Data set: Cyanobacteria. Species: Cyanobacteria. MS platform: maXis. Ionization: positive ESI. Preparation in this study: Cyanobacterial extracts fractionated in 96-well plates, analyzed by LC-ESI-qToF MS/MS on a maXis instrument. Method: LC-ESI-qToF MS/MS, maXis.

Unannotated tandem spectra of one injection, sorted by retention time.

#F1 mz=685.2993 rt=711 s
207.0298:42 223.0621:52 225.0421:28 281.0474:53 297.0768:28 299.0617:35 355.0658:64 371.0979:68 372.0951:24 683.4307:100

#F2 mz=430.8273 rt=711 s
149.1522:11 217.0578:11 226.9502:100 294.9363:18 391.3572:20 415.2508:18 417.3608:11 428.2731:15 429.1626:17 429.3134:53

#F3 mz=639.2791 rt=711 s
107.0838:45 111.1178:45 304.2271:48 311.2903:55 339.2304:67 471.3652:61 479.2257:50 569.3134:100 603.4312:66 637.4421:91

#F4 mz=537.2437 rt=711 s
213.1222:14 438.1834:9 453.7939:12 469.3618:100 470.3657:40 471.3674:18 534.3453:10 535.3196:42 535.5894:9 537.2444:14

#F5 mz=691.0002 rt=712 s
224.0600:68 282.0532:53 355.0681:69 357.0626:62 371.0963:84 372.0989:61 373.1017:67 687.1808:75 688.1753:100 689.1740:93

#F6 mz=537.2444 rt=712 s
213.1207:19 231.1348:10 265.9608:23 469.3615:100 470.3615:43 496.3864:15 534.3407:15 535.3233:29 535.4074:12 535.4581:12

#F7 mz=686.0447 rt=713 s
223.0622:60 281.0490:42 285.0042:30 299.0620:30 355.0683:84 356.0663:35 371.0966:95 372.0984:27 683.4296:100 684.4334:49

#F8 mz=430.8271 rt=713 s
158.9621:26 226.9494:100 249.1785:11 294.9421:21 329.2484:13 362.9241:13 415.2517:15 417.3746:11 429.1485:12 429.3141:42

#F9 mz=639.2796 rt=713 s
108.0806:85 175.0691:64 339.2328:69 420.1988:65 469.3650:82 496.3643:69 507.3672:68 569.3171:100 637.4399:68 637.4916:69

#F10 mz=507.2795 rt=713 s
279.1711:100 280.1738:21

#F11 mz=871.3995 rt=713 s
226.9517:9 441.2917:8 459.2163:6 533.2523:42 534.2565:16 592.2661:43 593.2712:100 594.2756:44 595.2781:10 869.5883:7

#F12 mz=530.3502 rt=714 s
121.0992:34 122.1059:17 135.0777:40 137.0929:29 173.1320:16 199.1447:27 226.9473:19 257.1887:100 258.1939:14 527.2897:15

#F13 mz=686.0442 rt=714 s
223.0636:35 267.0005:15 281.0491:21 297.0749:14 299.0589:16 355.0656:59 371.0980:100 372.1004:20 683.4313:84 684.4401:41

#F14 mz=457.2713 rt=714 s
109.0616:30 263.1721:32 315.1529:33 397.2167:30 413.2721:31 415.2509:30 419.3115:28 454.5274:47 455.2764:95 455.3138:100

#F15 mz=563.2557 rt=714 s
158.9654:16 226.9483:27 305.2428:16 362.9254:37 430.9113:34 495.3793:100 496.3816:64 497.3812:21 561.3134:15 561.3970:32

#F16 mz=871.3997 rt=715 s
226.9476:11 441.2872:8 533.2505:41 534.2521:21 592.2646:38 593.2728:100 594.2753:29 595.2786:10 867.5783:10 868.5885:13

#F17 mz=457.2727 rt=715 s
159.0842:44 243.1139:35 304.9818:52 315.1569:37 331.0683:35 353.1814:40 393.2069:59 454.2401:41 455.2757:93 455.3107:100

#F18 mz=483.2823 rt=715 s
205.0813:45 227.1385:15 228.1341:10 288.1888:9 441.2951:21 480.5440:27 481.2579:100 481.3619:11 481.3964:13 481.5530:20

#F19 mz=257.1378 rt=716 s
121.1030:47 128.0563:57 133.0878:59 153.0933:47 178.1133:56 220.0001:52 239.1530:100 244.2974:57 255.1132:45 255.1469:84

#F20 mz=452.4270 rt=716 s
107.0862:88 187.1505:100 217.0967:75 323.1976:89 372.1608:75 383.1814:77 409.2837:79 411.2869:93 413.2666:86 415.2592:71

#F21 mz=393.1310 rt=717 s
146.0920:58 158.9613:61 167.0366:58 189.0855:65 226.9510:100 265.1385:64 313.1604:65 390.2601:61 391.1995:83 391.3496:60

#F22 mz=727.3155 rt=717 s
225.1237:49 226.9520:46 241.1169:54 497.4002:54 498.3949:62 657.3607:50 685.4351:100 687.4301:49 725.4177:47 725.5225:86

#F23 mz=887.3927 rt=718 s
531.2385:10 548.2404:12 549.2474:27 550.2523:10 591.2593:42 592.2624:12 608.2635:25 609.2702:100 610.2739:46 611.2750:9

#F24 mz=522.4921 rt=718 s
175.1572:34 270.3132:100 282.3320:30 455.3145:35 455.7020:26 484.3782:25 501.8176:25 520.2664:39 520.3806:36 520.5806:46

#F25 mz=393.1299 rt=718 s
131.0484:63 147.1164:73 150.0244:61 158.9626:65 175.1519:72 309.0864:61 378.7511:69 390.2567:100 391.2051:65 391.2527:69

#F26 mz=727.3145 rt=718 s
158.9624:67 224.9661:48 415.0293:55 497.3962:49 657.3644:83 685.4325:100 686.4380:92 725.4161:58 725.4727:88 725.5471:54

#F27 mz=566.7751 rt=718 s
158.9611:84 226.9497:74 284.2946:22 294.9408:57 362.9266:100 430.9159:32 523.4050:22 563.3321:23 564.6429:27 564.8512:23

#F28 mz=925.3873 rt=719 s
537.2219:54 538.2260:25 555.2371:20 556.2327:21 581.2236:20 601.2816:18 602.2843:18 627.2563:21 645.2669:40 923.5647:100

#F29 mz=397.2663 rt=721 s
109.0634:58 125.1352:46 158.9629:55 313.2663:53 327.2672:82 357.1342:56 358.1690:44 395.1696:56 395.2098:100 395.3318:49

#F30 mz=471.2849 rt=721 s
116.0549:48 172.1141:37 215.1426:100 265.9593:51 347.0905:38 387.2081:45 403.1922:37 469.2950:96 469.3270:73 469.3968:46

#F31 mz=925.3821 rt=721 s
537.2201:54 555.2352:28 572.2382:25 581.2193:36 601.2758:21 602.2789:18 627.2586:28 645.2652:50 646.2689:40 923.5622:100

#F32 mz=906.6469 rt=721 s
537.2217:9 555.2348:14 581.2139:30 582.2200:13 587.2609:8 613.2410:13 631.2503:100 632.2537:42 903.5742:17 904.5814:10

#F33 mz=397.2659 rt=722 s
97.0631:84 109.0602:69 125.1301:100 177.1320:52 177.1638:52 283.2646:48 393.1938:48 394.2117:80 395.2150:72 395.4302:49

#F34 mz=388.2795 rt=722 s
108.0454:51 161.1286:65 237.1107:53 251.1275:59 257.1002:52 349.0576:54 360.3608:100 371.2234:63 385.2581:75 386.2294:73

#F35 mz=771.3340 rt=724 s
131.0798:42 158.9623:100 226.9485:60 322.1534:45 430.9078:55 498.8990:83 634.8756:80 768.6508:44 769.4659:45 769.5522:47

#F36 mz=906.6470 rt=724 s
555.2332:20 581.2106:37 582.2136:16 587.2618:12 613.2415:12 631.2493:100 632.2532:42 633.2607:11 902.5823:11 903.5745:11

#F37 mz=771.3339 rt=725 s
158.9582:36 226.9488:100 430.9060:40 464.3674:34 469.9066:38 498.8967:65 566.8762:35 634.8785:33 768.5620:40 769.5795:32

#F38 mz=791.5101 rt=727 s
226.9468:10 284.8178:8 352.2141:9 407.3259:100 407.4266:8 408.3280:31 425.3403:34 426.3429:16 655.5143:9 727.4470:9

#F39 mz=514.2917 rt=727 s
226.9529:100 279.2074:57 295.2855:69 303.1467:61 347.1314:55 362.9222:67 415.3652:62 472.3720:85 490.8056:55 511.2526:75

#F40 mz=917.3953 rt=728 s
521.2534:32 537.2382:27 538.2509:35 551.2654:100 552.2692:58 565.2433:37 621.2533:32 639.2789:79 640.2799:34 830.5737:31

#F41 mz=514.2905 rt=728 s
226.9532:100 234.1543:60 243.9379:64 337.1498:63 447.3758:80 474.1145:57 487.8430:57 511.2493:53 511.4074:54 512.4186:58

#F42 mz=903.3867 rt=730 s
226.9502:41 538.2506:64 559.2327:32 565.2443:37 605.2703:78 623.2841:71 625.2614:45 626.2662:35 631.2487:100 901.5757:66

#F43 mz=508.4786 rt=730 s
228.1971:19 268.2970:29 279.0806:21 279.1681:100 280.1689:25 296.2020:21 437.2347:40 469.3299:30 471.3590:24 506.5160:21

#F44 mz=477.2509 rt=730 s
172.1256:51 248.2003:50 340.2117:53 397.3396:56 430.2674:49 447.2971:100 459.2693:66 463.3527:57 474.3299:59 475.2961:74

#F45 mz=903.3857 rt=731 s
503.2430:36 538.2556:68 565.2439:55 605.2742:51 606.2763:43 607.2565:47 623.2807:46 625.2639:90 631.2513:65 901.5815:100

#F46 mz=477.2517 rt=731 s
127.1474:32 136.1239:31 137.0937:31 309.1968:39 340.2091:44 341.2068:41 443.2615:30 447.2921:100 475.1211:30 475.2840:39

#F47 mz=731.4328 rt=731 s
177.0849:29 233.1115:31 387.2136:42 559.3985:100 560.4015:32 727.4573:61 728.0057:38 728.4627:82 728.5109:34 729.4665:46

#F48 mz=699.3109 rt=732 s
158.9629:50 223.1316:25 226.9513:47 362.9241:23 430.9156:100 431.9155:22 498.8956:33 696.6548:23 697.4162:34 697.4827:30

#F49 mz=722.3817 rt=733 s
219.1683:31 226.9524:24 509.2815:82 510.2817:58 565.3426:87 566.3445:21 621.4121:27 622.4124:33 677.4683:100 678.4717:61

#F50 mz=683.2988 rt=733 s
147.1189:50 149.0269:50 303.2653:44 497.1441:47 515.3788:43 613.3455:100 680.4953:55 681.3666:45 681.4039:71 681.5067:62

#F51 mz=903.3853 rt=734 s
537.2487:40 538.2581:85 565.2455:56 566.2487:32 605.2757:64 607.2572:38 625.2680:92 626.2693:29 631.2549:30 901.5856:100

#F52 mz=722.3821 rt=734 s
219.1754:29 442.3004:18 453.2202:39 509.2822:32 510.2871:16 565.3441:74 621.4077:29 677.4739:100 678.4769:46 685.4369:17

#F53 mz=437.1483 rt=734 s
300.9628:67 347.1556:55 357.2040:58 372.0061:59 412.3922:55 413.8967:61 434.2911:100 435.1817:54 435.2923:72 435.3376:85

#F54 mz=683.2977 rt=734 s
150.1241:91 226.9516:80 446.8904:83 604.4203:77 678.9691:81 679.3683:80 679.4711:86 681.4175:100 681.5649:81 681.7568:80

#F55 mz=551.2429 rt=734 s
111.0791:35 173.0863:40 226.2581:39 265.9607:44 297.1090:34 465.2397:34 481.2678:100 509.5478:35 540.3353:34 548.3702:38

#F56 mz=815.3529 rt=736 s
173.0775:76 226.9477:100 238.1640:72 256.9686:75 265.9666:96 475.3216:74 679.5950:75 811.4739:78 811.5506:82 813.4538:78

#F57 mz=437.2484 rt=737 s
282.3414:50 289.2203:42 366.2998:41 408.3588:46 434.2817:78 435.1708:44 435.2133:51 435.2949:100 435.3327:55 435.3718:49

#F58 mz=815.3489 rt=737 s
135.0879:74 150.1228:100 191.1104:70 241.1913:84 242.1626:61 377.3344:62 515.3051:65 755.7152:64 813.4471:60 813.4895:81

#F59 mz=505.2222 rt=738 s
269.7595:23 280.1490:23 437.2345:81 437.3340:100 438.2285:39 438.3433:34 441.2647:27 502.3408:33 503.2775:52 503.3959:30

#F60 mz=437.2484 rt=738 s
162.9930:34 301.1697:43 315.1622:42 371.1632:57 412.3875:43 422.3882:46 434.2078:38 434.2847:100 435.2933:70 435.3713:36

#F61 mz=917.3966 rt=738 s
158.9568:35 226.9476:33 494.5582:30 495.5626:34 537.2479:42 538.2589:56 552.2683:80 565.2413:48 639.2813:50 915.1664:100

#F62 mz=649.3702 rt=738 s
138.0246:100 211.0542:69 225.0728:68 226.9544:66 407.2769:95 421.2886:59 447.8959:68 508.3539:63 646.4025:61 647.4292:77

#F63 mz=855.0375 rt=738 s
357.0648:86 371.0995:85 372.1000:99 373.0873:69 431.0771:70 437.3325:100 441.2895:77 446.1135:75 851.6100:83 852.5702:97

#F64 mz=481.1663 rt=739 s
149.1016:53 155.1460:73 158.9588:55 254.1352:51 433.3748:55 437.3855:58 441.2962:100 442.2836:73 478.3173:72 479.2404:60

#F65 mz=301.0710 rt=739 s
165.0086:65 172.1100:60 184.8829:62 201.0340:58 252.8680:81 258.2693:59 283.1772:60 299.0996:54 299.1496:73 299.1977:100

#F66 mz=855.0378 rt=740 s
207.0322:58 226.9488:77 266.9971:68 281.0513:63 282.0506:82 355.0683:85 356.0690:80 357.0609:59 372.0995:100 445.1177:62

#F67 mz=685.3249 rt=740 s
243.2010:8 357.2394:7 362.9246:7 513.3873:7 599.4303:28 600.4283:22 613.3692:7 682.5050:7 683.4347:100 683.5173:12

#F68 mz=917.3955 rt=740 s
226.9499:30 495.5631:26 503.2374:27 538.2548:24 539.2686:19 551.2643:60 552.2661:18 620.2622:36 621.2678:20 915.1763:100

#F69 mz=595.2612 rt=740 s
127.1460:41 134.1137:52 226.9484:52 256.1920:47 282.3096:57 362.9235:44 525.2861:100 526.2860:47 547.2719:47 593.4619:64

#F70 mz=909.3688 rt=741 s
226.9496:43 494.5612:58 539.2554:40 567.2421:34 581.2080:37 626.2682:30 631.2485:80 632.2528:42 905.5645:100 906.5698:35

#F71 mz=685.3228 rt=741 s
51.0026:7 152.0777:8 175.1119:7 377.1512:7 599.4203:14 600.4303:8 625.4634:7 681.5009:12 683.4289:100 683.5037:9

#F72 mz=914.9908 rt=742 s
494.5607:89 495.5633:100 538.2559:58 551.2631:61 552.2646:68 621.2735:45 632.2523:53 639.2816:63 640.2839:47 910.5430:50

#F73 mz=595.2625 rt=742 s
341.2125:43 362.9282:42 450.3165:56 525.2869:100 526.2785:69 553.3983:40 592.4327:55 593.3246:38 593.4063:77 593.4748:62

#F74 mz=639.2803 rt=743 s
226.9488:92 234.1225:61 247.1440:48 362.9099:86 569.3089:100 569.3604:72 571.3076:51 615.9688:47 636.4313:52 637.5158:97

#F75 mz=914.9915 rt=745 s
158.9589:44 226.9480:46 265.9695:57 281.0400:60 431.0835:41 494.5635:100 495.5613:85 639.2811:77 910.5474:41 912.7254:46

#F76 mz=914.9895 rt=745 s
226.9526:18 265.9564:16 281.0532:15 430.9151:18 490.0622:14 494.5673:100 495.5658:20 621.2640:14 640.2799:19 911.5523:31

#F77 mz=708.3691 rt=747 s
226.9514:15 432.9095:12 440.2080:9 495.2658:60 496.2723:26 551.3294:24 607.3857:27 663.4531:100 664.4603:49 706.4846:10

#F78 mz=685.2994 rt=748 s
226.9528:30 282.2783:7 362.9269:9 614.3441:8 664.4634:8 665.4504:7 682.6430:7 683.3415:7 683.4313:100 683.6299:7

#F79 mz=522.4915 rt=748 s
181.9529:29 183.0927:37 185.1258:25 232.9808:26 265.1618:25 270.3113:100 330.8399:30 379.1731:33 485.8110:25 520.8015:32

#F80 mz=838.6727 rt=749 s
158.9611:21 173.0764:38 226.9501:100 362.9220:28 498.9022:12 566.8862:34 634.8604:13 702.8616:38 835.5880:14 836.5817:11

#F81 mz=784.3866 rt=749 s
122.0947:100 123.0955:20 125.1038:12 226.9509:20 362.9274:12 430.9084:9 515.8932:8 781.5130:13 782.5247:10 782.8491:9

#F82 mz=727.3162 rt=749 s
226.9459:2 685.4351:100 686.4392:54 687.4404:14 688.4523:2

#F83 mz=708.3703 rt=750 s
439.1987:24 495.2635:100 496.2664:37 497.2630:8 551.3236:45 552.3288:21 607.3854:23 608.3943:13 663.4503:64 664.4541:36

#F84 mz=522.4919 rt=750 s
130.1604:84 171.0646:39 270.3104:100 282.3074:37 305.2004:48 441.2554:38 460.0302:45 519.3280:37 519.3862:38 520.5721:40

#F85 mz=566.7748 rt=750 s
158.9628:25 226.9495:100 283.3179:10 294.9395:33 331.1837:11 362.9238:90 363.9327:10 430.9118:28 522.5576:12 564.4294:12

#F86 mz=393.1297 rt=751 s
149.0197:85 155.1806:51 158.9635:100 226.9457:53 325.0708:56 354.1726:53 391.1935:37 391.2939:58

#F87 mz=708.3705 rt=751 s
439.1142:13 495.1662:51 496.1696:19 551.2160:26 552.2191:10 607.2684:9 663.3207:73 664.3239:33 665.3264:9 708.3689:100
